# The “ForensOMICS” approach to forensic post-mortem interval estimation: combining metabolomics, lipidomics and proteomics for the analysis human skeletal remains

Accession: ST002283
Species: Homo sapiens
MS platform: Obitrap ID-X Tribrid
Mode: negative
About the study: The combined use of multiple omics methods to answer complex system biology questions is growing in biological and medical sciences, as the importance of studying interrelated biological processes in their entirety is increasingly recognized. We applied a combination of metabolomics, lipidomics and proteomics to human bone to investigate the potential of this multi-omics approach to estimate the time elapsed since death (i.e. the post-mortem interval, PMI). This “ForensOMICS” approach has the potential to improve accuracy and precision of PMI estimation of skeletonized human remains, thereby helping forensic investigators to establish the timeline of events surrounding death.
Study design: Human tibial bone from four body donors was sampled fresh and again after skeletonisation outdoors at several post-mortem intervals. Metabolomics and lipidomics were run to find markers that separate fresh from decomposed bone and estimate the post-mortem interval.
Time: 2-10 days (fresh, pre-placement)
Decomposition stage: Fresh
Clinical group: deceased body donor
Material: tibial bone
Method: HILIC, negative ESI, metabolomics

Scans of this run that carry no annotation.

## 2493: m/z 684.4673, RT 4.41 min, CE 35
strong (>30%): 506.319 112.985 638.415
medium (5-30%): 158.974 116.021 352.177 428.208 228.253 272.071 283.825 402.688 263.071 94.122 105.871 206.248 332.754 255.133

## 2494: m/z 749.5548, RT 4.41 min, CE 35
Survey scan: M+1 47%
strong (>30%): 749.554
medium (5-30%): 125.096 595.796 113.024 546.777 487.094 206.229 187.095 168.037 177.083 151.890 117.133 136.046 92.959

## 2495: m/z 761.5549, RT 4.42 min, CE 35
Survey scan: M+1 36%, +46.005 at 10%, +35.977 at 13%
strong (>30%): 761.555
medium (5-30%): 197.117 179.107 424.076 345.319 338.856 609.077 200.077 281.247 199.168 124.947 139.006 111.081

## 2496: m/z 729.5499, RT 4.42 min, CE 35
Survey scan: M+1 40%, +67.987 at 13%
strong (>30%): 494.526 405.202 134.020 263.758

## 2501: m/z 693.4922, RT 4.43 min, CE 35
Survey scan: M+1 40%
strong (>30%): 647.531 247.728 166.895 632.815 349.141 290.272 107.010

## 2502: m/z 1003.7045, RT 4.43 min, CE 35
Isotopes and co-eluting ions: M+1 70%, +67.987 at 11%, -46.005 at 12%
strong (>30%): 281.247 293.211 482.485 276.138 519.328 328.723 189.899 136.892 181.934 111.930

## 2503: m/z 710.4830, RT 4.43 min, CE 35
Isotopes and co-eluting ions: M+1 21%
strong (>30%): 83.994 494.716 118.111 534.438 98.956 539.755 344.925

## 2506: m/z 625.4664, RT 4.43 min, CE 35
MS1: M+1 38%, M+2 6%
strong (>30%): 125.097 499.363 187.097 255.232 221.154 625.464 236.104 447.158 143.107 315.061
medium (5-30%): 579.253 100.933 212.067 150.026

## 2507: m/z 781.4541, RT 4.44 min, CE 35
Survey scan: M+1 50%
strong (>30%): 100.933 158.975 115.920
medium (5-30%): 125.096 485.344 366.739 621.858 255.181 289.786 547.692 320.953 198.155 162.987 133.886 142.949

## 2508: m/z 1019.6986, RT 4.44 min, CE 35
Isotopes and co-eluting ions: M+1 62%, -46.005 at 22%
strong (>30%): 293.211 295.226 817.901 647.440 913.442 281.247 215.995 155.848 185.843 125.985 140.881 134.911
medium (5-30%): 121.103 118.969

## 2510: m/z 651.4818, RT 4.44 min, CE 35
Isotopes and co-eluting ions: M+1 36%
strong (>30%): 125.097 651.480 281.247 261.134
medium (5-30%): 258.279 270.324 102.077 528.883 120.135 103.082 174.784 142.915

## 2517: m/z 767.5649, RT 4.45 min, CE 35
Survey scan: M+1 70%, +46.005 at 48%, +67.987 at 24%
strong (>30%): 767.567 97.065 255.232 471.330 295.226 733.449 637.036 453.436 399.260 283.856
medium (5-30%): 159.065 146.012 95.050 104.902

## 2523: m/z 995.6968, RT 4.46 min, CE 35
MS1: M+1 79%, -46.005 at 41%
strong (>30%): 686.430 927.137 407.220 191.904 162.099 202.792 213.860 400.448 161.087 123.154 136.908 115.927

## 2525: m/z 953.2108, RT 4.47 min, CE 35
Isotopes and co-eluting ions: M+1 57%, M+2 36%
strong (>30%): 223.027 430.466 581.063 448.716 560.079 210.152 182.910 206.197 174.828 228.862 125.869

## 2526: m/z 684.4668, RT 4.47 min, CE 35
strong (>30%): 506.320 638.416 112.985
medium (5-30%): 329.731 533.990 350.272 597.152 612.019 568.529 344.028 397.956

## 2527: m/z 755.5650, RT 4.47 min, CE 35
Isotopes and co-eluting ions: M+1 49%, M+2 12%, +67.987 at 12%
strong (>30%): 158.974 246.091 349.337 304.037 203.218 170.879

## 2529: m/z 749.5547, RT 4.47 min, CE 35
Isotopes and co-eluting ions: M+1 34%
strong (>30%): 749.552 255.231
medium (5-30%): 125.096 511.324 499.362 208.778 447.913 113.024 190.832 407.348 596.838 161.034 163.142 129.841 97.065 84.979

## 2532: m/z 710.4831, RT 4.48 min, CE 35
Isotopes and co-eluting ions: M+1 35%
strong (>30%): 155.998 194.855 565.841 596.127 133.113

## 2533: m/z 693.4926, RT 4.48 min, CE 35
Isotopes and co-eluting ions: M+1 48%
strong (>30%): 279.231 281.247 629.525 485.050

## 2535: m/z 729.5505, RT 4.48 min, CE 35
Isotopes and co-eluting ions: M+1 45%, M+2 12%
strong (>30%): 175.122 303.290 447.447 255.233 187.167 492.758 141.128

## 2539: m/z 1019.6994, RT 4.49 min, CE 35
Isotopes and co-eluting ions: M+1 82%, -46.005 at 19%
strong (>30%): 293.210 295.225 254.931 914.873 251.260 533.819 819.591 266.733 330.088 319.697 476.790 123.930 445.890 240.087 158.841 120.092 115.972

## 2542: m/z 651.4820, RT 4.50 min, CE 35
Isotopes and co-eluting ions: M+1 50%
strong (>30%): 281.248 125.096 651.481 470.117 174.955 261.132 187.096 161.832 444.659 280.240 469.404 328.651 149.125 129.991 281.265 344.169

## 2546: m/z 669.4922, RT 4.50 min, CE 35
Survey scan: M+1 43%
strong (>30%): 255.232 242.986 126.170 172.886 136.856 206.760 276.280 106.976 123.881

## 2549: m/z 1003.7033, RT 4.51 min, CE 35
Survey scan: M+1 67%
strong (>30%): 774.167 760.170 457.364 364.950 346.341 331.710 303.678 209.925 132.145 108.984

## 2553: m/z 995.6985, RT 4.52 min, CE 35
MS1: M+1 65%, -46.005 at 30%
strong (>30%): 576.503 506.196 952.614 345.879 575.947 533.071 476.121 332.979 172.170 162.902 143.918 120.112

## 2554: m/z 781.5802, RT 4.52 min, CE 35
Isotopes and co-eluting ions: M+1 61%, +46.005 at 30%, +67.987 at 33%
strong (>30%): 158.975 295.226 100.933 111.081 485.348 255.232 781.587 525.338 125.096 173.081 558.119 544.548 575.010 602.259 334.685 115.920
medium (5-30%): 156.063 182.922 158.839 160.980 89.028 99.951

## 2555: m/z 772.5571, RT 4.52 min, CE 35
strong (>30%): 594.381 158.975 462.284 726.476 100.933 115.920 281.247
medium (5-30%): 181.843 160.802 166.065 206.086 129.100 156.169 94.096 89.077 97.105

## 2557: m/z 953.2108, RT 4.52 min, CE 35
strong (>30%): 648.333 781.433 165.040 236.960 332.310 261.786 278.789 150.989 115.893 127.866 111.043

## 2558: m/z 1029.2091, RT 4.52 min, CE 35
strong (>30%): 739.038 492.027 702.462 236.232 485.953 196.809

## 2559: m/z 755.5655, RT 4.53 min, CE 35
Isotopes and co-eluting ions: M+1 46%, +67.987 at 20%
strong (>30%): 281.246 226.090 424.805 234.251 176.195 424.157 193.024 212.836 172.966 131.060
